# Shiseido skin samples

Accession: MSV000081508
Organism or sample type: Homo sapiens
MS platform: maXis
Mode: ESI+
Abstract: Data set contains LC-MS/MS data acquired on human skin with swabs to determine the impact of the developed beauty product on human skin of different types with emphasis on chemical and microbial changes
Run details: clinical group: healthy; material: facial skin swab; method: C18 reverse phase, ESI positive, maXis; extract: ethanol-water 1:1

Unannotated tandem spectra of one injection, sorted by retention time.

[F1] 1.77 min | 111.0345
strong (>30%): 99.5309
medium (5-30%): 79.0189 88.5265 107.5172
weak (<5%): 109.0361

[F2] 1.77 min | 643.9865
strong (>30%): 412.8392 462.8106 466.8264 476.4605 520.0008 541.8500 543.2396 560.2974 566.7996 589.8939
medium (5-30%): 309.8484 503.9000

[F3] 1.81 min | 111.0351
strong (>30%): 88.0244 97.0290 105.0128

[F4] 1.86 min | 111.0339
strong (>30%): 74.9327 87.0017 88.0214 94.0254 96.0101 97.0267 99.0129

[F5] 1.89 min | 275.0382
strong (>30%): 140.0423 184.9975 193.0763 194.0847 195.0878 226.0718 238.8905 242.9247
medium (5-30%): 193.1134 196.0942 230.9269 231.1400 234.9543 252.9681 255.0699 256.0851

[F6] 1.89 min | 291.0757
strong (>30%): 123.0404 139.0362 165.0530
medium (5-30%): 151.0390 169.0494 179.0602 210.8795 220.9036 231.0142 247.1814 257.0577 264.0914 270.9211 289.1383

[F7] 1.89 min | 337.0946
strong (>30%): 335.1693
medium (5-30%): 131.0697 190.9537 221.0548 225.1225 246.9004 275.0531 302.8861 326.4023 335.2115
weak (<5%): 116.8622 236.1075

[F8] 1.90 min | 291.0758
strong (>30%): 123.0406 139.0375 161.0603 165.0530 207.0649
medium (5-30%): 86.0660 128.0419 147.0397 179.0656 188.0691 205.0981 230.9274 231.1267 266.9136
weak (<5%): 160.0002 189.0450

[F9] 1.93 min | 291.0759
strong (>30%): 139.0386 165.0543
medium (5-30%): 107.0716 123.0432 140.0438 147.0431 151.0365 161.0673 169.0517 179.0668 182.0524 207.0620 214.9203 215.0303 249.0654 254.9091 265.9905 273.0740
weak (<5%): 162.1043 207.0389 212.9179 249.0043

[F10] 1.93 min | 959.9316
strong (>30%): 259.1437 301.9373 393.1818 805.9880 844.4665 866.3467 909.5989 945.3810 957.9998
medium (5-30%): 500.8092 681.4200 769.5787 906.1530 955.6768

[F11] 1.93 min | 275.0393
strong (>30%): 194.0829 203.0921 211.0847 226.0743 234.9418
medium (5-30%): 116.0326 163.0369 193.0855 194.9420 201.1087 202.0230 221.9246 231.0785 231.9344 234.9648 241.0010 252.9548 256.9831 264.9146 272.9697 273.2072 273.2623

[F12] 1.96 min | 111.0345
strong (>30%): 77.9963 92.9865 96.0079
medium (5-30%): 88.0214

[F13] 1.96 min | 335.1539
strong (>30%): 190.0672 217.0737 243.8689 262.8762 277.1002 280.9024 315.9130 322.9633

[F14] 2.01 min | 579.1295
strong (>30%): 127.0450 247.0625 275.0571 287.0529 289.0809 291.0902 409.0894 427.1048
medium (5-30%): 128.0418 177.0517 191.0322 239.0552 241.0491 243.0602 248.9361 263.8937 269.0418 299.0645 349.1870 350.4340 356.9987 537.4487

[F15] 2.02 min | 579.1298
strong (>30%): 139.0406 247.0583 271.0603 287.0569 289.0673 291.0846 409.0907 427.1063
medium (5-30%): 127.0400 135.0436 231.0612 275.0509 283.0599 290.0719 307.1233 339.1183 347.0551 363.1021 410.1154 421.0559 425.0962 428.1037

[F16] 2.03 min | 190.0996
strong (>30%): 144.0997
medium (5-30%): 128.0658 143.9965 145.1070 151.0417 153.0008 170.9608 172.0938
weak (<5%): 142.9903

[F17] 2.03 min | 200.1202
strong (>30%): 154.1212
medium (5-30%): 95.0879 112.1112 155.1228 182.1177
weak (<5%): 123.0816 141.9536 152.9468 154.1576 156.1301 176.0150 176.9778 177.0083 181.0936

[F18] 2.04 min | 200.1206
strong (>30%): 154.1225
medium (5-30%): 95.0833 96.0885 112.1132 154.1551 155.1255
weak (<5%): 84.9591 112.1541 138.9896 140.9708 159.9699 169.9393 176.9771 183.1162

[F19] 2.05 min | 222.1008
strong (>30%): 97.9987 159.9670 163.0224 174.0249 181.0095

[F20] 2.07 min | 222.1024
strong (>30%): 101.0575 151.0396 184.9705 191.9994 192.0325 200.9696

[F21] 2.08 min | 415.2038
strong (>30%): 215.0929 383.1906
medium (5-30%): 133.0851 141.0511 151.0951 152.0969 153.0529 155.0533 185.0618 185.0787 198.0866 216.0968 239.1511 251.0807 259.0181 259.1135 323.9636 332.1035 383.1619 384.2533 387.2830 413.2743

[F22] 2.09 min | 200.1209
strong (>30%): 154.1209
medium (5-30%): 95.0853 112.1110 155.1249 182.1142
weak (<5%): 119.9483 134.9503 156.1675 160.9635 176.9778 183.0653 183.9794

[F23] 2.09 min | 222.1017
strong (>30%): 90.0343 109.1005 111.9686 160.1800 181.1409 184.9640 202.9333

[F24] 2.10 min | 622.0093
strong (>30%): 331.9545 333.9534 479.0036 540.0020 558.0237
medium (5-30%): 208.9618 222.9136 227.9906 247.9219 267.9389 329.9754 352.9716 393.8450 413.9822 424.9533 475.9932 478.7593 506.7857 525.8225 526.7962 538.2699 564.8044

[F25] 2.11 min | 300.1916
strong (>30%): 283.1742
medium (5-30%): 89.0598 133.0847 284.1782
weak (<5%): 177.1125 195.1192 239.1507 285.1861

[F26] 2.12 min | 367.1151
strong (>30%): 321.1227
medium (5-30%): 207.0580 251.0805 277.0974 322.1243
weak (<5%): 84.0788 168.0674 185.0415 233.0654 234.0674 251.0486 259.0828 266.9525 278.1021 295.1032 308.8808 310.8819 311.8346 312.8768 323.1403 345.0704 367.1173

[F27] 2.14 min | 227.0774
strong (>30%): 153.0458 163.0236 170.1197 181.0401 189.0455 206.1952 207.9670 207.9890 209.1096 211.0255 211.0732 218.1116
medium (5-30%): 168.1955 191.0420 223.1205 224.8563

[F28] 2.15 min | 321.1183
strong (>30%): 319.1315
medium (5-30%): 102.0908 107.0699 143.0919 173.0866 174.9746 189.0523 233.0641 238.9024 242.0236 264.9034 278.0314 293.0717 299.8987 319.1713
weak (<5%): 91.0560

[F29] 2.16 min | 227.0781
strong (>30%): 117.0356 127.0214 133.0846 145.0319 163.0261 167.0463 168.0530 189.0569 196.0667 204.0692 205.0647 211.0740
medium (5-30%): 180.8707

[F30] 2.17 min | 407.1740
strong (>30%): 185.0759 209.0844 233.0632 235.0613 253.8764 289.1692 301.0232 306.1530 311.9584 326.8126 346.2353 347.1710 366.8973 368.8810 370.1869 371.8778 377.2575 382.1765 390.6936 392.4601 405.1643
medium (5-30%): 373.1712

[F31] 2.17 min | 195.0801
strong (>30%): 138.0674 176.9784
medium (5-30%): 110.0674 131.0301 135.0460 158.9692 159.0928 177.0457 179.0549 193.0026
weak (<5%): 177.1147

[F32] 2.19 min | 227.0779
strong (>30%): 167.0452 188.9813 189.0413 189.0583 191.0658 205.9671 207.0467 209.0711 211.9643 219.0517
medium (5-30%): 168.9144 181.0389 184.8972

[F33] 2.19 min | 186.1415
strong (>30%): 95.0849 123.0779
medium (5-30%): 97.1002 130.9705 148.9723 153.0598 155.8299 161.9683 162.9996 163.0222 166.9858 169.0002 169.1246 170.1206 174.9595
weak (<5%): 91.0618

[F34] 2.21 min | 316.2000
strong (>30%): 102.0919 133.0487 182.0570 184.0130 264.9084 281.1074 294.0003
medium (5-30%): 123.1153 124.1184 127.0344 195.9855 217.1939 220.0726 227.0876 237.0734 258.0940 268.0721 278.9104 281.1897 289.7932 297.0570 313.2089

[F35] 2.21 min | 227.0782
strong (>30%): 105.0312 138.0426 152.0744 175.0623 191.0606 207.9778 209.0726 211.0717

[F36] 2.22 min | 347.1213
strong (>30%): 185.0786
medium (5-30%): 121.0353 130.0635 154.0604 199.1278 238.0254 288.1819 288.2139
weak (<5%): 76.8747 109.0645 171.1107 269.1798 289.2307 311.0593 340.3855

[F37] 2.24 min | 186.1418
strong (>30%): 84.9612 95.0821 124.0820 138.9901 143.9956 148.9750 151.9936 162.0055 168.0931 169.1205 170.0608 170.0815 181.0172
medium (5-30%): 123.0962

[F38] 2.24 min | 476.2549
strong (>30%): 153.0538 177.1127 259.1169 427.2182 428.2178
medium (5-30%): 125.0567 133.0850 141.0514 154.0594 171.0617 185.0850 195.1180 209.0864 215.0900 227.0956 229.1034 249.0972 299.1092 303.1427 304.1384 459.2508 470.9254

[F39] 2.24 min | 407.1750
strong (>30%): 210.1249 309.8524 329.8867 331.9519 334.8575 378.8887 388.8951 390.3550
medium (5-30%): 124.0485 181.0625 262.0786 285.1274 314.8750 375.1546 375.1967 376.1714 395.0269 400.4920

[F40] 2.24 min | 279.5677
strong (>30%): 185.0804 187.0304 259.0707 268.0684 277.0739
medium (5-30%): 153.0527 158.9931 167.0759 174.1079 176.8973 184.0769 190.0580 195.0177 207.0176 237.0306 243.1256 249.0909 250.1024 251.0780 259.2064 261.0281 274.8279

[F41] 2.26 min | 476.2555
strong (>30%): 259.1169 303.1410 427.2162
medium (5-30%): 97.0276 133.0843 141.0565 171.0639 177.1113 185.0803 195.1203 215.0912 229.1064 242.1084 249.0961 253.1254 260.1205 273.1293 281.0998 347.1692 397.0228 428.2186 429.2172

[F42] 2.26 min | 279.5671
strong (>30%): 161.0083 170.0578 214.0565 237.0278 249.1047 259.0665 268.0693
medium (5-30%): 102.0909 125.9910 143.9705 144.1235 171.0404 174.1214 195.0735 199.0821 206.9869 216.9385 221.0244 232.0608 233.0856 245.0657 268.9498

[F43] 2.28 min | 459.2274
strong (>30%): 153.0548 215.0912 259.1161 303.1447
medium (5-30%): 89.0620 97.0289 109.0256 133.0839 141.0545 151.0964 171.0638 195.1234 197.0781 229.1068 241.1063 260.1219 261.1294 304.1491 321.1520 347.1685 427.2158 428.2204

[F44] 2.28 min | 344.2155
strong (>30%): 327.2001
medium (5-30%): 89.0594 133.0856 328.2037
weak (<5%): 134.0896 177.1103 178.1127 185.0817 195.1193 202.0459 211.0770 221.1409 239.1488 283.1741

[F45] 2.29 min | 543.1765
strong (>30%): 497.1902
medium (5-30%): 127.0375 158.9982 189.0412 234.9197 246.1522 253.0521 391.1288 433.1080 453.1616 498.1923 499.2011 518.9868 532.9490
weak (<5%): 190.0555 209.0753 215.0197 377.8778 395.4879 455.1717 497.0735 504.9560

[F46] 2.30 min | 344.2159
strong (>30%): 327.2008
medium (5-30%): 89.0592 133.0851 177.1122 328.2053
weak (<5%): 135.0996 195.1251 214.1166 221.1374 239.1485 265.1689 283.1722 329.2102

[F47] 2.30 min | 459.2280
strong (>30%): 151.0963 153.0533 171.0655 215.0915 259.1179 303.1470
medium (5-30%): 89.0578 97.0261 131.0717 133.0889 141.0534 149.0804 195.1218 197.0826 241.1095 261.1287 304.1507 321.1550 347.1701 365.1711 391.2039 427.2172

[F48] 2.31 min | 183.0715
strong (>30%): 107.0489 125.9856 126.0422 139.0487 161.0636 181.0442
medium (5-30%): 124.9883 142.9623 159.9702 163.0282 165.0026 180.0451

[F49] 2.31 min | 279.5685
strong (>30%): 151.9988 167.1403 185.0815 215.9346 259.0609 268.0621 269.0736 277.0317 277.0730
medium (5-30%): 149.0342 158.9931 170.0499 189.0055 197.0831 221.0071 249.2638 249.8399 258.0468 260.0751 261.0568 267.7040 270.0665

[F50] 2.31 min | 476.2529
strong (>30%): 185.0823 215.0887 227.0881 249.1015 303.1421 391.1989 427.2133 428.2183
medium (5-30%): 138.0600 193.0827 259.1151 260.1245 319.1021 321.1664 349.1905 376.8284 392.2077 408.9488 411.2353 417.1305 420.1492 474.4512

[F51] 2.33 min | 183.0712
strong (>30%): 139.0506 161.0650
medium (5-30%): 113.9610 114.9309 130.0472 136.0712 141.9584 145.0235 146.9982 154.0841 159.9704 160.0010 161.1006 162.9045 163.0279 165.1492 166.0503 172.9781 174.9884 177.9808 181.0374
weak (<5%): 162.0675

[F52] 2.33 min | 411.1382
strong (>30%): 365.1474
medium (5-30%): 133.0850 179.0020 207.0673 225.0613 228.1411 228.1850 229.1236 233.0624 251.0778 277.0940 321.1146 340.3853 365.1875 366.1452
weak (<5%): 259.0869 348.9472 363.7005 366.8524 387.0626 388.9116 409.1510

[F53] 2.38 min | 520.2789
strong (>30%): 259.1161 303.1449 471.2436 472.2499
medium (5-30%): 133.0845 153.0534 171.0633 177.1134 185.0801 195.1205 215.0904 229.1068 239.1518 260.1164 261.1219 271.1110 273.1394 304.1530 347.1693 473.2490 503.2686 507.4972

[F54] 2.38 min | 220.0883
strong (>30%): 145.0594 157.9849 167.0628 176.0632 198.0824
medium (5-30%): 159.0982 199.0885 207.0549

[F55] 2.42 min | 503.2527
strong (>30%): 153.0542 259.1170 303.1419 347.1694
medium (5-30%): 109.0265 133.0849 151.0964 171.0648 175.0950 185.0808 195.1218 197.0803 215.0914 241.1044 260.1208 304.1470 305.1570 348.1740 471.2464 472.2482
weak (<5%): 141.0552 196.1242

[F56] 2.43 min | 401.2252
strong (>30%): 133.0858 134.0921 158.0426 188.9596 189.1075 195.1220 213.1211 229.0414 246.0565 259.1957 271.0563 283.1658
medium (5-30%): 177.1079 190.8629 208.1239 251.1476 270.8790 295.0042 330.1073 352.1560 365.2021 399.1833

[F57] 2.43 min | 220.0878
strong (>30%): 119.0028 123.0358 124.0272 145.0486 154.0489 161.0146 167.0626 170.0625 178.0431 201.0142 202.9794 216.9627
medium (5-30%): 112.1541 147.1127 157.9890

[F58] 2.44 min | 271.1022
strong (>30%): 99.0412 163.0255 169.0622 180.0542 181.0562 207.0546 234.9521 249.1015 255.0974
medium (5-30%): 125.0335 143.0347 144.0399 166.0548 182.0645 185.0815 190.0471 195.1122 216.9412 231.0543 234.1201 251.0843 269.1063

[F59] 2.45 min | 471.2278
strong (>30%): 89.0617 151.0992 173.1330 195.1200 215.0906 241.1051 303.1484 397.0774 468.2481 469.2488
medium (5-30%): 153.0555 197.0158 200.0217 227.0397 259.1264 262.1379 273.1346 278.1312 369.2235 442.8402 449.2057 468.9436

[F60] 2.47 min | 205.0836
strong (>30%): 161.0635 183.0775
medium (5-30%): 139.0499 152.0580 161.1276 163.1179 170.9615 174.0682 181.0090 188.9685 189.0422 199.0513
weak (<5%): 85.9623 181.0397 184.0353
